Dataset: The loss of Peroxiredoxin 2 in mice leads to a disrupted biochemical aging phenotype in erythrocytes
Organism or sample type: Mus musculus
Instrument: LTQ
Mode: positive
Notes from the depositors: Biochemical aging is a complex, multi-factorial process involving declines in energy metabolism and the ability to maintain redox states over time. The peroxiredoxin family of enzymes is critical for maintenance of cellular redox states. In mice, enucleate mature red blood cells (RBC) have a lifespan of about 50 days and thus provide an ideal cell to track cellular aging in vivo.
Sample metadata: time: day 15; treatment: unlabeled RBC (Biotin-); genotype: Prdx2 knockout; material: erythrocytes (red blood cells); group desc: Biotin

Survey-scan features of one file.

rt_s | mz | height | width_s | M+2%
289 | 696.3 | 2.2e5 | 2 | -
289 | 256.0 | 1.6e5 | 3 | -
289 | 572.4 | 9.0e4 | 3 | -
289 | 782.9 | 8.1e4 | 5 | -
289 | 703.1 | 7.5e4 | 2 | -
289 | 708.8 | 5.8e5 | 2 | 30
289 | 593.7 | 5.0e5 | 2 | -
289 | 594.3 | 4.7e5 | 3 | -
289 | 717.5 | 4.4e5 | 2 | -
289 | 586.2 | 3.5e5 | 2 | -
289 | 892.3 | 3.3e5 | 2 | 25
289 | 714.3 | 2.5e5 | 2 | -
289 | 590.9 | 2.4e5 | 2 | -
289 | 705.3 | 1.8e5 | 2 | -
289 | 995.1 | 1.3e5 | 2 | -
289 | 872.9 | 1.3e5 | 3 | -
289 | 905.0 | 1.2e5 | 2 | -
289 | 706.0 | 1.1e5 | 2 | -
289 | 890.8 | 1.1e5 | 4 | -
289 | 851.3 | 1.0e5 | 2 | -
289 | 695.2 | 9.6e4 | 2 | -
289 | 876.9 | 9.0e4 | 2 | -
289 | 448.1 | 8.9e4 | 1 | -
289 | 607.3 | 8.7e4 | 5 | -
289 | 723.2 | 8.3e4 | 4 | -
289 | 589.4 | 8.3e4 | 2 | -
289 | 773.3 | 8.0e4 | 6 | -
289 | 576.5 | 7.5e4 | 3 | -
289 | 847.1 | 7.4e4 | 3 | -
289 | 608.5 | 6.7e5 | 2 | -
289 | 726.2 | 6.0e5 | 2 | -
289 | 601.2 | 4.1e5 | 2 | -
289 | 605.9 | 2.5e5 | 2 | -
289 | 903.3 | 1.9e5 | 3 | -
289 | 910.0 | 1.3e5 | 2 | -
289 | 908.6 | 1.2e5 | 3 | -
289 | 610.0 | 1.2e5 | 4 | -
289 | 721.6 | 1.1e5 | 2 | -
289 | 596.9 | 1.1e5 | 2 | -
289 | 889.5 | 1.0e5 | 2 | -
289 | 712.5 | 9.0e4 | 4 | -
289 | 875.6 | 8.8e4 | 2 | -
290 | 735.1 | 6.0e5 | 2 | 22
290 | 615.7 | 4.4e5 | 2 | -
290 | 743.9 | 4.0e5 | 2 | -
290 | 744.8 | 3.4e5 | 2 | -
290 | 731.7 | 2.1e5 | 1 | -
290 | 914.4 | 2.1e5 | 2 | -
290 | 728.6 | 1.8e5 | 2 | -
290 | 926.1 | 1.5e5 | 2 | -
290 | 605.3 | 1.4e5 | 2 | -
290 | 740.4 | 1.4e5 | 2 | -
290 | 614.3 | 1.4e5 | 2 | -
290 | 834.8 | 1.1e5 | 6 | -
290 | 621.2 | 1.1e5 | 2 | -
290 | 921.5 | 1.0e5 | 4 | -
290 | 856.3 | 9.3e4 | 5 | -
290 | 742.3 | 8.8e4 | 2 | -
290 | 604.2 | 8.2e4 | 2 | -
290 | 637.7 | 6.5e5 | 2 | -
290 | 630.3 | 5.1e5 | 2 | -
290 | 752.8 | 4.1e5 | 2 | -
290 | 631.1 | 3.4e5 | 2 | -
290 | 761.3 | 2.7e5 | 3 | -
290 | 632.0 | 2.3e5 | 2 | -
290 | 620.2 | 1.5e5 | 2 | -
290 | 938.5 | 1.5e5 | 5 | -
290 | 925.1 | 1.4e5 | 2 | -
290 | 936.2 | 1.4e5 | 3 | -
290 | 642.1 | 1.3e5 | 2 | -
290 | 947.9 | 1.3e5 | 3 | -
290 | 947.1 | 1.3e5 | 5 | -
290 | 917.5 | 1.1e5 | 4 | -
290 | 634.2 | 1.0e5 | 3 | -
290 | 942.9 | 9.9e4 | 4 | -
290 | 626.2 | 9.8e4 | 2 | -
290 | 759.9 | 8.5e4 | 1 | -
290 | 941.6 | 8.4e4 | 3 | -
290 | 543.4 | 7.9e4 | 2 | -
290 | 940.5 | 7.2e4 | 7 | -
291 | 645.1 | 5.1e5 | 2 | -
291 | 652.4 | 5.1e5 | 2 | -
291 | 874.2 | 3.9e5 | 11 | -
291 | 886.2 | 3.4e5 | 5 | -
291 | 761.8 | 2.9e5 | 2 | -
291 | 771.0 | 2.7e5 | 4 | -
291 | 770.3 | 2.6e5 | 2 | -
291 | 638.2 | 2.6e5 | 4 | -
291 | 639.3 | 2.2e5 | 2 | -
291 | 642.8 | 1.9e5 | 2 | -
291 | 787.8 | 1.8e5 | 2 | -
291 | 555.5 | 1.7e5 | 2 | -
291 | 969.3 | 1.7e5 | 2 | -
291 | 561.8 | 1.6e5 | 1 | -
291 | 656.6 | 1.5e5 | 1 | -
291 | 980.3 | 1.4e5 | 2 | -
291 | 649.4 | 1.4e5 | 2 | -
291 | 958.3 | 1.2e5 | 2 | -
291 | 767.0 | 1.2e5 | 2 | -
291 | 650.8 | 1.2e5 | 2 | -
